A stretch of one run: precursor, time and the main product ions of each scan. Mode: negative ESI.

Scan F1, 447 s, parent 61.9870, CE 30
  61.9870,100%

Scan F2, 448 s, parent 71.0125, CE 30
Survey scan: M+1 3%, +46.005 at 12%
  71.0126,100%
  55.7243,4%
  53.0022,6%
  50.6848,3%
  50.4967,3%

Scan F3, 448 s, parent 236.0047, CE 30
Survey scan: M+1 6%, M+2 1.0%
  142.9979,11%
  61.9870,100%

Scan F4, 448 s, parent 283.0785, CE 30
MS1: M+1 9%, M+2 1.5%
  61.9870,100%

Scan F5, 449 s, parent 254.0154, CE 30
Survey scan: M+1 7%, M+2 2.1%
  61.9870,100%

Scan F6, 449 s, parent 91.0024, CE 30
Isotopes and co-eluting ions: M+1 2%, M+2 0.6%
  82.1399,100%
  80.7632,83%
  63.7864,99%
  59.2955,88%
  52.9668,72%

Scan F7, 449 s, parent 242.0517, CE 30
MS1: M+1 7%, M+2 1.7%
  61.9870,100%

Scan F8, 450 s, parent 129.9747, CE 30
  127.3614,3%
  78.6731,3%
  70.9135,3%
  61.9870,100%
  54.4375,3%
  54.0123,3%
  51.6495,3%
  50.5518,3%

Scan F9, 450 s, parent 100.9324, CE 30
  100.9324,100%
  73.0282,5%
  55.0176,5%

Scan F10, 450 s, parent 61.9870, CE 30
  61.9870,100%

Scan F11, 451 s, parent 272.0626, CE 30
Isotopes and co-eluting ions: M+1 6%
  61.9870,100%

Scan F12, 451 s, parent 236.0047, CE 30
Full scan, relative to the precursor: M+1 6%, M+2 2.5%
  142.9978,10%
  61.9870,100%

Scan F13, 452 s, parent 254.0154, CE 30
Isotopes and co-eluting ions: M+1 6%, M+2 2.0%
  61.9871,100%

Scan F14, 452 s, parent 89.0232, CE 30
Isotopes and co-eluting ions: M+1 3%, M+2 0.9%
  89.0232,100%
  64.0086,8%
  60.9919,17%
  59.0125,79%

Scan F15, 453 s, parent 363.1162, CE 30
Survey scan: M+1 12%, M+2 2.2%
  61.9870,100%

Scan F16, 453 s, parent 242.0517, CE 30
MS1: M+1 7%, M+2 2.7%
  61.9870,100%

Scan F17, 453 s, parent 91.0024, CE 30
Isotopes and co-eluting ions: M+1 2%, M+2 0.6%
  76.2733,100%
  50.7438,95%

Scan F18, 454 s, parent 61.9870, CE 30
  61.9870,100%

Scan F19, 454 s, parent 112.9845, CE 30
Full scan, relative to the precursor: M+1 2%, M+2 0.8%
  96.3326,16%
  90.8701,14%
  85.0282,100%
  66.2178,15%
  61.3317,16%
  57.4607,15%
  52.4622,14%

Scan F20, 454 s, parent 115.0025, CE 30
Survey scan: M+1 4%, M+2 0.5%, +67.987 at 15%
  115.0026,6%
  87.0075,100%
  71.0126,16%
  59.0125,12%

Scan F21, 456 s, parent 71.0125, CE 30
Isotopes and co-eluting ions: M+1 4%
  71.0126,100%
  68.9969,2%
  53.0020,6%

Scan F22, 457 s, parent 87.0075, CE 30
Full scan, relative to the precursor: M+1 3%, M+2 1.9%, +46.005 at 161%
  87.0075,100%
  77.5421,1%
  73.6780,1%
  72.9919,11%
  60.4932,1%
  59.0126,4%

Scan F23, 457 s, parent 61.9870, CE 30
  61.9870,100%

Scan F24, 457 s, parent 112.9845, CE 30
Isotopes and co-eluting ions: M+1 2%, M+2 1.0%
  109.4590,50%
  85.0282,100%

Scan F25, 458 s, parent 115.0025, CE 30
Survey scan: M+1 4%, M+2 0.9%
  115.0025,15%
  87.0075,58%
  79.9901,2%
  71.0126,100%
  59.0127,3%

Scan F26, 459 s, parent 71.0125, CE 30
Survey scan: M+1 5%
  71.0125,100%
  55.9178,2%
  54.2023,2%
  53.4900,2%

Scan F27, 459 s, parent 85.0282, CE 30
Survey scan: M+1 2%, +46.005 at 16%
  85.0283,100%
  74.0156,4%
  72.6172,3%
  57.0336,4%

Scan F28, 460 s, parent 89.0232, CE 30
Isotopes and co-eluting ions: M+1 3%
  89.0232,100%
  81.3612,3%
  75.1345,3%
  73.8443,3%
  71.0125,24%
  67.8646,3%
  59.0125,65%
  55.7263,4%

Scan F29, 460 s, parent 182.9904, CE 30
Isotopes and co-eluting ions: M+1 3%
  136.9846,2%
  115.0026,100%
  71.0126,47%

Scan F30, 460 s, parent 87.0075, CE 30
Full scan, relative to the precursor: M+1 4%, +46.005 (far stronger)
  87.0076,100%
  72.9920,12%
  59.0126,6%
  54.9133,1%

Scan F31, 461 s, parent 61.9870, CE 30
  61.9870,100%

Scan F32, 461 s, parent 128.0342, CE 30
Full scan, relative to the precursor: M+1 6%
  128.0343,100%
  82.0282,1%

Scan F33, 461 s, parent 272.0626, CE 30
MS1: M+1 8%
  61.9870,100%

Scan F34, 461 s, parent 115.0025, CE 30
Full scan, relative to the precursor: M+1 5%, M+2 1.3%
  87.3441,10%
  87.0075,18%
  72.1044,10%
  71.0125,100%

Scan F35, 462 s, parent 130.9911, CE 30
  130.9917,3%
  61.9870,100%

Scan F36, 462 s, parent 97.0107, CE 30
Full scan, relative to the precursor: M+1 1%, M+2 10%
  78.9578,31%
  69.0156,100%
  59.0581,20%

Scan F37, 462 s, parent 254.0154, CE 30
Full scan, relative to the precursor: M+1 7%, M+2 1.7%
  61.9870,100%

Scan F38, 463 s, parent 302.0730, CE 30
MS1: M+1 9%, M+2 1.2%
  61.9870,100%

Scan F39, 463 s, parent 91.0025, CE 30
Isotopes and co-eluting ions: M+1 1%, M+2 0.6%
  88.2895,70%
  87.0747,69%
  72.9919,100%
  55.9111,69%

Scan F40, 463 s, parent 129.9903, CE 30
  100.6749,3%
  90.1378,3%
  64.1091,4%
  61.9870,100%
  51.3844,3%

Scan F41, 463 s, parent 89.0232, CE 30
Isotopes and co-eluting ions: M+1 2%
  89.0232,100%
  71.0124,9%
  59.0126,13%
  57.7661,6%
  57.5235,6%

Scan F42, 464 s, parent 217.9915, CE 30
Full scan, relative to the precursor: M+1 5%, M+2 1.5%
  175.0245,3%
  133.0132,100%
  115.0026,22%
  72.9920,3%
  71.0126,4%

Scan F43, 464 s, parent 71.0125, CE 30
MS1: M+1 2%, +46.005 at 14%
  71.0125,100%
  69.3352,8%
  68.7864,8%
  68.6464,8%
  63.7049,8%
  61.5776,7%
  50.3913,7%

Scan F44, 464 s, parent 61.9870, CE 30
  61.9870,100%

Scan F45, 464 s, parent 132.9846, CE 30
  115.0026,100%
  89.0232,8%
  72.9918,13%
  71.0126,59%

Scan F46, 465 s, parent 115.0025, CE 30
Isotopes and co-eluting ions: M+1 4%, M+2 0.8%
  115.0025,10%
  71.0126,100%

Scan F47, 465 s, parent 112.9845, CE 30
  110.8772,100%
  101.9167,76%
  85.0282,90%
  74.2894,69%

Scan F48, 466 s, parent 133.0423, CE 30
  115.0026,100%
  89.0232,6%
  72.9918,13%
  71.0125,57%

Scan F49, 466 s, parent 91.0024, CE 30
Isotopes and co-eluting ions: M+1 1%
  72.9921,100%
  63.7608,72%
  63.5594,65%

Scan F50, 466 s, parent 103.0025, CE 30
  86.4377,11%
  73.6298,12%
  59.0126,100%
  57.0968,10%

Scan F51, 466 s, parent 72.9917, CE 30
  72.9919,100%
  69.5213,7%
  69.2369,7%
  68.9533,6%
  67.4766,7%
  63.5791,7%
  63.5751,7%
  63.3448,7%
  62.9286,6%
  62.6450,7%
  62.0068,7%
  61.2887,7%
  60.8187,8%
  60.4542,7%
  60.0536,6%
  56.4683,7%
  56.0267,7%
  53.0338,7%
  51.9553,6%
  50.4696,7%
  50.2812,7%
  50.2595,7%

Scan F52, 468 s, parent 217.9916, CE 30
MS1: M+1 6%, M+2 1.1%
  133.0132,100%
  115.0026,19%
  72.9917,3%
  71.0126,3%

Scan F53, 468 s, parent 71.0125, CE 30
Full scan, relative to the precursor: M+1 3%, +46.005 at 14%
  71.0125,100%
  63.0151,8%

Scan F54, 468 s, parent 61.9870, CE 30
  61.9870,100%

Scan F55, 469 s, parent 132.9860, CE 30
  115.0026,100%
  89.0231,8%
  72.9919,12%
  71.0126,60%

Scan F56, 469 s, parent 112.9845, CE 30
  104.1745,100%
  66.3334,92%

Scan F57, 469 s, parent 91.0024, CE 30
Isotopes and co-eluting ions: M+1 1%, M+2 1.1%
  86.5466,41%
  76.2204,38%
  72.9918,100%
  65.9013,46%
  65.4984,41%
  63.2285,42%

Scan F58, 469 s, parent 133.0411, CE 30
  115.0026,100%
  89.0232,6%
  72.9919,11%
  71.0126,58%

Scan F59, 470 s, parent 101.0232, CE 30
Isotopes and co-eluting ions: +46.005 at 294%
  78.0658,62%
  73.0280,100%

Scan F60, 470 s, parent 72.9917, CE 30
  72.9918,100%

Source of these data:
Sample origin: Arabidopsis thaliana
Instrument: Thermo Q Exactive HF hybrid Orbitrap
Method: HILIC amide, negative mode
Material: plant tissue
Study: Arabidopsis Nit1 knockout metabolomics
